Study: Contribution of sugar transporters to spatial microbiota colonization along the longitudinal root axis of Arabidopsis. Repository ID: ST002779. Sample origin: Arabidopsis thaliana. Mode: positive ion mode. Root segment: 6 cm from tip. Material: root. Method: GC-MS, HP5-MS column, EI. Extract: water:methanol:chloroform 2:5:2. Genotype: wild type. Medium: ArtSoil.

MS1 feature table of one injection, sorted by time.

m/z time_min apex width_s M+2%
159.086 5.23 4.4e3 1 -
229.076 5.24 1.8e4 1 -
140.033 5.24 9.6e3 1 -
118.050 5.24 8.5e3 3 -
103.057 5.24 7.9e3 1 -
120.064 5.24 7.8e3 1 -
90.037 5.24 6.0e3 1 -
143.015 5.24 5.0e3 1 -
64.013 5.26 6.9e3 10 -
81.016 5.26 2.3e4 1 -
60.027 5.26 2.0e4 2 -
119.076 5.26 1.9e4 1 -
157.059 5.26 1.8e4 1 -
177.106 5.26 1.7e4 1 -
72.038 5.26 1.6e4 2 -
156.052 5.26 1.5e4 1 -
125.033 5.26 1.4e4 1 -
61.014 5.26 1.3e4 2 -
123.038 5.26 1.3e4 1 -
96.008 5.26 1.1e4 1 -
63.007 5.26 1.0e4 3 -
216.067 5.26 9.9e3 1 -
104.053 5.26 9.9e3 1 -
105.028 5.26 5.9e3 1 -
87.053 5.26 5.6e3 1 -
117.054 5.26 5.4e3 3 -
102.037 5.26 4.5e3 1 -
70.022 5.26 4.5e3 2 -
120.082 5.26 4.3e3 1 -
181.080 5.26 4.0e3 1 -
231.078 5.26 3.1e3 1 -
83.025 5.26 3.0e3 1 -
113.050 5.26 3.0e3 2 -
109.033 5.26 2.8e3 1 -
176.094 5.27 3.0e3 5 -
71.031 5.27 2.9e3 2 -
192.116 5.27 3.2e3 5 -
150.055 5.27 2.7e3 5 -
66.021 5.28 7.1e3 4 -
103.055 5.28 4.0e3 4 -
